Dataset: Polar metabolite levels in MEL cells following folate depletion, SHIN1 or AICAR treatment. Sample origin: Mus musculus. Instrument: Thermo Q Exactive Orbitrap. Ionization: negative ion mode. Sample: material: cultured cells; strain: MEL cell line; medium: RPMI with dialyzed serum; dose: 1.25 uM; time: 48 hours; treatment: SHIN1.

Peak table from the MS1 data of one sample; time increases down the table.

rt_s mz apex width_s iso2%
330 246.061 1.9e5 63 -
330 269.030 1.5e5 49 -
330 212.056 1.1e5 61 -
330 99.020 8.8e4 14 -
330 334.058 8.7e4 12 -
330 294.179 7.8e4 68 -
332 293.051 4.7e5 64 -
332 163.015 9.9e4 17 -
332 211.024 9.1e4 52 -
332 131.084 6.7e4 16 -
333 136.101 2.9e5 17 -
333 239.140 9.7e4 82 -
333 134.047 9.6e4 46 -
333 292.056 7.8e4 27 -
333 238.127 7.2e4 74 -
333 316.031 6.6e4 63 -
333 80.012 6.4e4 79 -
335 182.057 7.0e5 16 -
335 100.985 6.0e5 72 -
335 172.958 4.7e5 13 -
335 127.003 2.5e5 58 -
335 185.056 1.6e5 77 -
335 193.071 1.5e5 17 -
335 157.062 1.3e5 16 -
335 247.045 1.2e5 51 -
335 144.975 8.1e4 72 -
338 270.025 1.8e5 36 -
338 372.970 1.6e5 52 -
338 112.040 9.0e4 79 -
338 257.089 8.9e4 16 -
339 256.046 4.2e5 59 -
339 331.078 3.2e5 101 -
339 123.902 1.0e5 106 -
339 164.056 7.4e4 88 -
339 306.083 6.3e4 40 -
339 242.015 6.2e4 35 -
340 232.046 2.1e5 22 -
340 188.020 1.8e5 104 -
340 158.993 1.1e5 56 -
342 104.035 2.6e5 17 -
342 116.959 1.2e5 84 -
342 276.053 7.1e4 14 -
343 399.041 8.1e4 20 -
343 363.056 7.7e4 78 -
346 343.052 2.4e5 29 -
346 380.047 1.5e5 65 -
346 103.999 1.4e5 94 -
348 184.061 7.1e4 22 -
349 270.061 1.4e5 68 -
349 198.954 8.8e4 71 -
351 88.004 5.4e5 65 -
351 346.041 3.0e5 55 -
351 179.056 1.6e5 117 -
351 388.052 8.8e4 63 -
352 373.041 5.1e5 48 -
355 171.041 2.1e5 16 -
355 141.019 9.5e4 16 -
356 111.020 2.5e5 27 -
358 142.998 4.0e5 13 -
358 160.061 2.1e5 48 -
359 206.067 1.7e5 52 -
361 85.029 5.2e5 51 -
361 132.091 7.3e4 17 -
362 130.082 6.4e4 10 -
364 261.061 2.0e5 35 -
364 433.079 6.6e4 49 -
364 96.009 6.3e4 82 -
365 159.030 1.9e5 27 -
365 201.040 7.5e4 52 -
367 411.041 4.3e5 33 -
367 317.015 6.4e4 42 -
368 144.006 3.5e5 115 -
368 350.036 6.4e4 58 -
369 194.991 1.6e5 29 -
369 429.052 1.4e5 30 -
369 351.037 1.3e5 88 -
369 275.088 1.3e5 20 -
369 412.073 1.3e5 29 -
369 390.048 1.0e5 40 -
371 391.032 6.8e5 23 -
371 377.054 3.0e5 16 -
371 83.014 2.8e5 32 -
371 124.004 2.8e5 58 -
371 198.040 2.0e5 88 -
371 409.043 1.9e5 22 -
371 390.036 1.8e5 23 -
371 413.057 1.6e5 24 -
371 437.037 1.3e5 23 -
371 394.051 1.3e5 27 -
371 118.998 1.3e5 71 -
371 154.051 1.1e5 68 -
371 275.057 9.5e4 17 -
371 141.006 8.8e4 51 -
371 280.030 8.0e4 23 -
371 412.044 6.8e4 36 -
371 127.999 6.6e4 37 -
372 85.029 8.8e5 27 -
372 383.046 8.7e5 29 -
372 102.019 5.8e5 27 -
372 189.004 3.9e5 29 -
